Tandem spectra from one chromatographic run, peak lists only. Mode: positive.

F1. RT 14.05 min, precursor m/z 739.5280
#Peak m/z,rel_int
59.936,3
100.121,4
381.215,9
409.287,19
452.288,4
464.284,6
481.386,3
570.373,6
585.347,4
607.785,3
650.727,6
683.379,5
703.650,3
739.524,100

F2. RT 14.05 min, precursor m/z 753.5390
#Peak m/z,rel_int
72.085,62
99.079,53
287.152,62
608.410,74
615.328,65
654.558,56
655.618,71
665.432,100
671.453,59
681.495,59
699.972,53
707.963,62
726.319,68
737.492,65

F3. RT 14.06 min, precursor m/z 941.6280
#Peak m/z,rel_int
111.118,1
229.125,1
419.225,1
470.092,1
505.352,2
592.383,1
614.402,2
656.603,2
672.585,1
754.672,1
761.290,1
857.777,1
939.450,1
941.617,100

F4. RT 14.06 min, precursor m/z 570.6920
#Peak m/z,rel_int
89.060,38
133.089,88
173.134,36
177.107,100
207.100,40
265.154,42
285.294,42
341.203,50
371.243,78
372.234,40
441.302,40
468.911,54
495.435,38
553.539,100

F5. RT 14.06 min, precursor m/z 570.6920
#Peak m/z,rel_int
89.059,25
89.065,27
121.104,22
133.094,94
177.115,44
177.121,32
179.192,45
323.308,35
371.232,100
372.248,24
445.340,25
534.582,24
552.560,27
553.537,43

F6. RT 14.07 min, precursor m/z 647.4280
#Peak m/z,rel_int
204.077,51
237.152,57
268.263,57
273.194,100
299.191,73
302.180,92
351.223,76
370.370,49
375.233,57
391.172,54
396.258,73
469.770,65
511.336,54
573.446,54

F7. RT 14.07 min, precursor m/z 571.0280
#Peak m/z,rel_int
89.060,44
227.201,58
233.175,42
241.078,42
268.270,51
283.176,95
342.245,47
371.224,42
381.312,100
454.788,56
466.434,63
530.296,47
534.520,42
554.281,51

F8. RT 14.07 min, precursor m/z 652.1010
#Peak m/z,rel_int
100.112,29
115.081,41
117.089,33
119.101,97
212.199,29
342.017,30
387.732,39
389.261,42
445.959,32
506.341,38
561.359,30
563.373,35
641.461,100
642.214,33

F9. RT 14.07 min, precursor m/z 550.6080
#Peak m/z,rel_int
142.947,100
179.156,62
194.142,67
253.036,80
262.114,40
296.257,44
304.337,47
402.985,44
438.284,67
468.985,40
511.254,40
515.181,56

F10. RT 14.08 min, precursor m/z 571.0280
#Peak m/z,rel_int
89.069,100
133.078,69
135.081,38
368.200,38
459.336,38

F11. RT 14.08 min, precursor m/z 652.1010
#Peak m/z,rel_int
115.080,57
115.111,45
117.095,100
133.084,89
206.906,59
311.332,48
409.262,55
447.300,100
457.187,48
503.323,57
582.394,73
596.892,55
604.420,61
611.492,52

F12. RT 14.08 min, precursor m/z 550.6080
#Peak m/z,rel_int
97.104,34
119.084,27
124.121,41
148.832,50
208.127,31
212.096,38
225.164,31
361.372,27
388.427,28
479.276,27
488.198,37
495.256,34
550.608,100

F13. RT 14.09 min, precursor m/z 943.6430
#Peak m/z,rel_int
83.089,1
100.114,1
280.112,3
327.256,1
395.198,1
414.970,1
715.472,1
720.975,2
721.504,1
745.976,1
781.582,2
884.781,1
898.812,1
943.634,100

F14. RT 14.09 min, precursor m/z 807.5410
#Peak m/z,rel_int
69.046,2
107.086,2
233.225,3
331.198,2
431.310,4
541.470,5
636.966,3
653.432,3
699.584,2
725.945,6
732.585,3
769.767,2
792.481,3
807.547,100

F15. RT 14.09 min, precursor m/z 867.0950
#Peak m/z,rel_int
242.165,3
363.300,3
447.293,3
527.231,3
550.098,3
591.906,4
626.425,3
639.573,4
653.541,7
767.481,4
784.660,3
811.584,4
840.569,3
867.094,100

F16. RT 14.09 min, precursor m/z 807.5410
#Peak m/z,rel_int
191.128,5
403.277,4
416.288,3
451.361,9
505.271,3
542.547,2
550.885,3
576.019,3
648.958,4
727.113,4
741.544,2
744.588,4
792.222,3
807.547,100

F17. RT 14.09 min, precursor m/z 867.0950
#Peak m/z,rel_int
208.886,4
209.162,2
226.136,2
228.205,2
377.237,2
562.487,3
588.488,2
729.592,3
748.553,2
773.586,4
775.108,3
824.679,3
839.574,3
867.097,100

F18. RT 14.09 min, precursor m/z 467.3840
#Peak m/z,rel_int
83.086,39
104.034,39
111.075,39
133.086,80
156.042,46
157.078,63
191.177,37
239.151,44
300.186,41
329.080,52
359.137,96
408.479,63
426.411,74
427.240,100

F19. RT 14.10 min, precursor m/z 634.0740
#Peak m/z,rel_int
97.106,31
217.041,28
233.014,28
310.710,100
351.328,34
364.211,31
521.347,62
533.326,31
536.807,32
593.389,34
597.476,37
607.356,32
616.558,29

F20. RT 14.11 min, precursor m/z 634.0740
#Peak m/z,rel_int
177.114,47
217.073,47
304.245,87
386.252,95
445.280,100
571.898,50
607.380,53
616.534,55
622.326,63

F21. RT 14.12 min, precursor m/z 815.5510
#Peak m/z,rel_int
177.109,3
221.086,2
236.127,2
299.246,2
357.323,3
423.792,3
533.441,4
582.518,2
612.407,3
668.938,2
729.676,3
734.615,2
797.412,3
815.562,100

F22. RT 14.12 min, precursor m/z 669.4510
#Peak m/z,rel_int
113.132,36
133.088,35
142.082,53
186.096,35
355.069,47
380.232,49
495.407,42
506.444,36
523.534,38
588.074,47
623.371,51
631.406,49
633.506,38
634.524,100

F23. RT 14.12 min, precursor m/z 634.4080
#Peak m/z,rel_int
100.107,44
180.189,49
301.228,58
337.270,47
385.184,56
456.821,100
560.422,49
623.423,47

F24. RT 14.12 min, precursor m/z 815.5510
#Peak m/z,rel_int
133.082,5
154.101,7
203.084,17
387.228,12
429.099,15
498.029,6
546.376,5
695.565,5
732.961,12
761.633,6
769.501,7
775.490,5
809.450,8
815.562,100

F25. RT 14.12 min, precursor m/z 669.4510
#Peak m/z,rel_int
105.077,35
127.109,20
164.030,100
209.119,20
245.081,29
320.241,29
355.079,21
371.347,30
421.267,24
548.095,21
561.370,29
603.430,27
633.514,98
651.494,26

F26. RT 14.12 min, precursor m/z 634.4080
#Peak m/z,rel_int
135.078,37
400.293,62
446.282,100
447.346,38
592.455,87
607.362,37
608.370,37

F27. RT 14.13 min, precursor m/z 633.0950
#Peak m/z,rel_int
100.119,83
141.103,96
167.118,37
279.169,38
285.122,40
344.719,69
389.260,38
452.203,63
458.301,42
482.203,60
504.074,38
534.464,100
551.978,40
574.350,40

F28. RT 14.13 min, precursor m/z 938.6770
#Peak m/z,rel_int
97.024,58
247.162,38
266.177,39
312.341,35
327.279,42
345.305,33
397.288,55
415.297,100
416.313,86
416.323,47
579.526,61
807.667,55
896.751,32
921.831,44

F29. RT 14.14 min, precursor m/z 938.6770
#Peak m/z,rel_int
113.060,19
240.075,19
291.114,19
397.286,45
415.310,43
415.320,100
416.313,77
469.361,22
579.526,36
621.559,19
704.572,24
815.953,35
846.573,24
900.340,21

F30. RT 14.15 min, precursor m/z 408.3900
#Peak m/z,rel_int
326.344,100
327.347,15

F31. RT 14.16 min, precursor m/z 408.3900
#Peak m/z,rel_int
326.344,100
327.341,8
327.355,13

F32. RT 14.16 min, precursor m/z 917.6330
#Peak m/z,rel_int
74.097,6
135.118,7
640.574,4
740.910,5
782.995,4
871.531,4
917.642,100

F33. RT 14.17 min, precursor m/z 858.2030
#Peak m/z,rel_int
118.096,4
159.118,3
245.162,4
441.290,6
579.482,3
643.905,3
670.977,3
754.912,3
823.574,4
841.770,3
853.605,3
854.699,4
856.427,5
858.202,100

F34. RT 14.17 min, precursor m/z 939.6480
#Peak m/z,rel_int
57.035,5
256.955,9
259.106,8
412.322,6
636.341,7
669.635,7
732.551,7
798.573,5
855.210,7
856.180,5
856.229,6
915.896,5
939.639,100

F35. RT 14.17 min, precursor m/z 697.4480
#Peak m/z,rel_int
176.151,47
273.107,42
324.319,47
361.247,56
384.263,42
386.194,49
396.310,44
487.278,65
537.058,47
588.428,100
599.498,47
613.289,72

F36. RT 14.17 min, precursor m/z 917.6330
#Peak m/z,rel_int
99.096,4
519.371,4
623.402,6
648.955,5
738.009,4
766.863,4
834.022,5
835.992,6
836.909,4
890.515,5
917.633,100

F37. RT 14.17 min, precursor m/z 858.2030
#Peak m/z,rel_int
99.079,3
233.173,4
243.125,17
264.269,3
289.105,4
303.114,4
374.107,3
378.956,6
528.164,3
583.394,4
696.624,7
813.249,5
815.555,8
858.201,100

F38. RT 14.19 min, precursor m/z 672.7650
#Peak m/z,rel_int
133.090,100
175.130,40
285.277,44
376.310,36
406.269,38
553.397,36
590.942,36
613.503,46
614.149,82
617.544,42
621.764,82
627.443,44

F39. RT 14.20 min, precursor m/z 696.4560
#Peak m/z,rel_int
100.109,47
192.133,43
294.251,46
296.861,31
330.268,39
336.330,80
373.215,36
505.340,51
578.379,36
623.364,36
628.404,34
678.591,34
679.620,100
696.451,71

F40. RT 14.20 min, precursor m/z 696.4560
#Peak m/z,rel_int
87.047,43
162.103,67
173.096,27
239.198,30
300.695,100
311.249,30
350.358,29
425.759,27
563.391,29
615.586,35
623.383,39
629.442,38
652.490,42
678.606,29

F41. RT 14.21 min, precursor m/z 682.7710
#Peak m/z,rel_int
311.148,28
354.221,56
355.068,35
355.090,79
412.372,28
429.087,100
566.403,33
597.974,29

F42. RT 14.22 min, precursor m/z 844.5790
#Peak m/z,rel_int
732.716,1
844.580,100

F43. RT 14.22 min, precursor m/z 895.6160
#Peak m/z,rel_int
205.147,4
425.291,4
516.385,4
561.209,5
575.313,4
613.458,5
784.831,4
861.592,3
895.621,100

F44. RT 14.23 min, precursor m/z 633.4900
#Peak m/z,rel_int
147.075,26
149.140,30
194.087,30
364.365,33
409.283,62
480.471,27
521.124,24
536.391,34
545.466,26
570.533,47
592.961,26
610.124,28
622.442,27
633.482,100

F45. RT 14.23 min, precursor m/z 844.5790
#Peak m/z,rel_int
392.319,1
496.090,1
844.580,100

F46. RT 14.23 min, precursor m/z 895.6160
#Peak m/z,rel_int
83.086,9
90.974,5
117.094,5
175.146,7
225.265,11
355.146,7
370.307,10
531.544,7
543.539,7
771.037,6
834.605,10
838.652,8
850.447,7
895.627,100

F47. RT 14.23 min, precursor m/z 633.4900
#Peak m/z,rel_int
289.289,27
293.204,35
312.235,29
318.209,27
321.239,49
352.341,70
357.289,23
471.431,23
505.814,27
618.725,26
633.497,100

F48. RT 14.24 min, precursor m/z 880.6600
#Peak m/z,rel_int
273.111,7
331.215,7
441.308,9
448.113,6
474.489,8
533.868,7
594.571,16
793.683,6
800.839,12
837.430,7
859.112,5
880.651,100

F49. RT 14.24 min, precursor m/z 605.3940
#Peak m/z,rel_int
198.235,58
217.122,40
318.998,37
397.978,63
466.890,38
515.460,35
561.417,100
578.680,37

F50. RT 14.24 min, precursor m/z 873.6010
#Peak m/z,rel_int
113.078,5
117.090,4
449.381,3
504.333,4
524.915,3
575.501,3
827.585,3
830.052,4
832.959,5
833.969,3
845.589,3
852.571,3
857.643,5
873.606,100

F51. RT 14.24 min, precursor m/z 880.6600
#Peak m/z,rel_int
399.170,83
424.351,54
440.325,69
650.977,74
664.387,66
669.451,63
737.888,57
770.002,100
781.500,57
835.708,69
837.573,57
852.258,97
860.936,57
864.037,94

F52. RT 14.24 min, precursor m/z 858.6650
#Peak m/z,rel_int
175.094,18
270.244,20
283.261,73
473.407,25
583.399,21
699.064,29
712.483,33
753.228,20
794.659,24
798.775,24
816.649,59
819.494,46
841.510,26
858.668,100

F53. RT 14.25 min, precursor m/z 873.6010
#Peak m/z,rel_int
100.073,3
127.065,2
418.368,2
478.059,3
515.564,3
527.388,4
571.842,3
600.466,3
605.070,9
745.809,3
817.535,2
845.594,4
846.642,2
873.593,100

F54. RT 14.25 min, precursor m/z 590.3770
#Peak m/z,rel_int
125.137,27
195.104,99
225.108,38
245.755,36
255.261,33
266.068,30
280.267,27
318.936,32
336.135,52
419.341,35
419.356,100
449.325,27
550.417,27
583.159,27

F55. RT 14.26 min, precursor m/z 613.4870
#Peak m/z,rel_int
89.057,65
133.087,100
134.106,65
168.068,60
183.210,47
206.153,55
253.191,63
309.194,95
415.251,50
441.166,50
512.321,70
550.538,60
564.356,50
573.525,50

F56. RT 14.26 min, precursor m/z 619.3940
#Peak m/z,rel_int
163.150,75
197.150,38
227.206,68
228.091,60
335.272,40
371.176,100
576.379,40
592.362,38

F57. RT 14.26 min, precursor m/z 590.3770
#Peak m/z,rel_int
141.161,46
159.124,49
263.252,54
293.209,46
298.277,44
317.173,46
324.337,46
378.260,93
381.134,66
419.350,100
419.374,51
461.325,78
461.423,63
544.482,80

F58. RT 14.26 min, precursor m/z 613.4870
#Peak m/z,rel_int
133.030,43
133.087,100
153.127,43
177.107,21
237.184,24
392.832,21
415.250,23
523.481,24
531.436,36
539.239,31
550.479,39
590.396,29
596.530,37
602.134,26

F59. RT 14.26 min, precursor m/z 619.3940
#Peak m/z,rel_int
127.075,17
168.040,28
208.166,14
221.131,28
227.201,16
335.227,14
407.433,14
520.421,23
553.070,13
619.402,100

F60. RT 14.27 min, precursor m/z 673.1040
#Peak m/z,rel_int
402.303,70
438.693,67
457.212,89
554.897,100
657.373,82

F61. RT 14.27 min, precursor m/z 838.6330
#Peak m/z,rel_int
124.084,3
157.124,4
175.131,4
211.787,4
299.734,8
320.252,3
386.797,5
407.291,2
478.003,4
479.490,3
565.352,5
565.442,3
750.520,3
838.642,100

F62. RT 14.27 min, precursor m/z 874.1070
#Peak m/z,rel_int
281.278,3
310.177,4
324.192,3
453.191,3
571.675,4
606.119,9
617.854,3
618.101,3
656.394,3
810.410,3
823.536,3
830.643,4
846.088,3
874.095,100

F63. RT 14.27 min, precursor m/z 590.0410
#Peak m/z,rel_int
83.048,44
198.134,44
250.916,44
280.262,47
280.269,100
293.215,40
342.812,40
364.202,53
418.312,51
449.330,42
477.245,44
483.828,40
491.386,51

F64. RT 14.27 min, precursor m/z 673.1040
#Peak m/z,rel_int
123.114,5
337.353,9
460.264,6
496.439,6
510.454,6
525.354,7
610.393,6
618.571,6
637.518,8
640.827,11
673.098,100

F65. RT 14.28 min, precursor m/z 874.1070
#Peak m/z,rel_int
260.056,3
375.070,2
506.141,2
545.331,3
685.444,2
742.362,2
762.964,2
790.616,2
790.917,2
860.404,2
874.103,100

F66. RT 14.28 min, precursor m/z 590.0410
#Peak m/z,rel_int
211.094,57
246.230,61
265.133,48
326.179,45
335.238,52
513.614,100

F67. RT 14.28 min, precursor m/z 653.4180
#Peak m/z,rel_int
149.132,62
226.224,59
250.994,54
262.252,56
412.312,100
439.276,51
480.193,74
523.496,59
526.975,67
548.980,56
564.315,67
591.583,69
602.921,72
613.464,80

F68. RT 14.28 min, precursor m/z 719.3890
#Peak m/z,rel_int
101.101,24
281.248,41
381.251,43
387.104,33
387.984,100
396.938,24
445.352,24
505.336,32
632.590,32
645.487,30
671.460,24
679.478,37
699.491,55

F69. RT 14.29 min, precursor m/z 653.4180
#Peak m/z,rel_int
132.069,43
209.154,64
250.184,25
282.060,37
298.276,25
373.676,25
389.357,25
429.285,100
442.323,25
446.433,25
458.342,30
523.290,23
585.701,46
607.350,26

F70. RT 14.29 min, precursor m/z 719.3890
#Peak m/z,rel_int
137.112,9
175.140,15
345.219,7
351.214,5
359.135,5
505.350,6
524.243,6
557.432,8
570.396,10
571.658,7
619.949,15
623.426,5
629.522,5
719.398,100

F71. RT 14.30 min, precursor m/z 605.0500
#Peak m/z,rel_int
189.048,65
231.115,58
368.208,58
382.870,61
389.019,87
407.288,74
410.137,65
420.289,90
437.228,68
513.304,61
534.770,100
543.938,68
570.531,71
592.780,68

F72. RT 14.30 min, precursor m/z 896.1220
#Peak m/z,rel_int
207.133,2
299.276,3
305.277,2
348.211,2
436.351,2
574.332,2
599.438,2
617.491,3
728.879,2
752.760,2
778.961,2
815.001,2
863.058,3
896.125,100

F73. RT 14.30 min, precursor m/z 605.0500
#Peak m/z,rel_int
113.060,47
170.002,28
221.134,31
241.818,36
319.229,45
362.412,28
369.652,39
461.349,34
488.481,28
543.494,100

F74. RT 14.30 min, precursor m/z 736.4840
#Peak m/z,rel_int
71.082,5
74.102,8
116.078,7
127.117,6
232.994,5
283.301,5
371.238,9
504.316,5
518.449,5
547.173,5
560.375,5
605.524,6
609.909,11
736.485,100

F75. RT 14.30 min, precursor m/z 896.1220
#Peak m/z,rel_int
101.060,2
155.102,2
175.131,3
233.908,2
263.190,2
299.063,2
523.377,2
570.250,2
587.433,2
632.471,2
692.479,2
711.583,2
726.560,8
896.113,100

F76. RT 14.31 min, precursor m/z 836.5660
#Peak m/z,rel_int
100.117,13
321.239,4
398.253,7
429.078,4
548.362,7
563.091,4
564.061,5
585.437,4
655.135,7
751.584,4
785.117,4
785.864,6
792.533,4
836.564,100

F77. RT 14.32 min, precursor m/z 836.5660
#Peak m/z,rel_int
101.096,9
225.001,4
341.338,6
360.243,6
429.070,4
555.072,5
604.592,7
786.037,5
792.623,5
834.909,4
836.561,100

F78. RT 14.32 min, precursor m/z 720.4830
#Peak m/z,rel_int
97.028,35
175.134,17
176.140,23
287.188,21
319.291,19
372.330,19
409.231,17
454.413,28
511.348,18
617.378,22
663.426,21
680.971,18
681.495,17
720.483,100

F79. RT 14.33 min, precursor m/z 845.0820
#Peak m/z,rel_int
57.952,3
215.151,6
407.184,3
425.315,3
445.343,3
510.916,3
544.352,4
546.419,5
628.380,4
659.575,4
802.995,3
820.013,3
829.025,3
845.091,100

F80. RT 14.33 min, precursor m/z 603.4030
#Peak m/z,rel_int
117.096,75
120.002,32
149.132,26
179.118,33
240.995,32
313.705,46
438.278,100
518.445,56
525.343,30
561.507,26
562.369,53
567.863,49
575.411,37
603.408,46

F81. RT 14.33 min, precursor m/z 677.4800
#Peak m/z,rel_int
169.047,100
294.247,54
304.152,67
390.012,51
415.316,51
423.148,54
449.299,51
509.465,95
523.339,62
553.317,51
559.529,51
616.195,64
645.821,56
657.096,62

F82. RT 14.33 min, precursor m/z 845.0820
#Peak m/z,rel_int
100.112,3
221.082,3
250.768,2
295.100,2
402.242,2
421.288,2
463.071,2
484.334,3
729.522,3
760.485,2
793.921,5
807.562,2
830.556,2
845.079,100

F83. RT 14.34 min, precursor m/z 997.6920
#Peak m/z,rel_int
115.111,37
221.079,43
299.817,63
371.099,43
387.938,37
421.341,37
737.891,39
773.012,78
843.318,51
874.073,39
916.960,39
917.471,57
948.963,92
949.819,100

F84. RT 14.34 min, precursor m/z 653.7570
#Peak m/z,rel_int
59.047,4
113.067,5
169.198,10
265.112,4
275.213,4
298.285,5
363.287,9
366.405,5
478.247,5
533.355,5
586.310,5
611.523,4
618.587,5
653.765,100

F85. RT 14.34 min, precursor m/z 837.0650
#Peak m/z,rel_int
155.181,6
157.103,4
374.163,4
416.208,5
419.244,4
523.344,6
565.485,9
633.485,4
675.515,4
753.577,15
753.607,4
809.533,8
809.859,6
837.070,100

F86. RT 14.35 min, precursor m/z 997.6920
#Peak m/z,rel_int
299.085,3
498.300,3
646.358,3
792.295,3
840.015,3
914.891,3
952.667,3
960.714,3
997.682,100

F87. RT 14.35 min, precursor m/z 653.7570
#Peak m/z,rel_int
365.949,32
429.207,26
467.286,26
500.246,27
529.839,27
552.351,100
591.565,52
613.570,39
627.425,23
636.595,26
638.736,35
641.929,23

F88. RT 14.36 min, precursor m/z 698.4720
#Peak m/z,rel_int
123.080,58
177.120,47
297.194,76
299.208,63
311.296,68
355.298,61
356.324,55
438.154,53
449.287,50
505.334,50
564.395,76
615.949,100
672.413,50
682.305,53

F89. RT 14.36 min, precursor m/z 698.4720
#Peak m/z,rel_int
101.121,100
192.002,43
265.162,57
274.111,57
384.284,68
439.001,47
463.284,43
494.328,53
535.251,83
549.365,62
557.240,87
643.328,68
659.393,45
680.705,64

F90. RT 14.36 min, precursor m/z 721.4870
#Peak m/z,rel_int
115.071,6
187.030,5
343.355,11
359.208,7
388.131,5
399.387,6
463.283,6
642.154,10
661.446,6
671.774,5
674.568,6
721.486,100

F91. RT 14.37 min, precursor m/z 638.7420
#Peak m/z,rel_int
133.084,67
240.060,80
283.262,67
343.118,60
357.005,80
598.493,100
621.498,67

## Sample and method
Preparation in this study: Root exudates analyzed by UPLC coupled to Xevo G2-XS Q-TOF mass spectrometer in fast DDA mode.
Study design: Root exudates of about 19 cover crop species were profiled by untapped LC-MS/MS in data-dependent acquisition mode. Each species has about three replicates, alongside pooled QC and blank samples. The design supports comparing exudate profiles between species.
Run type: pooled QC
Study: CoverCrop RootExudates LCMS/MS DDA
Repository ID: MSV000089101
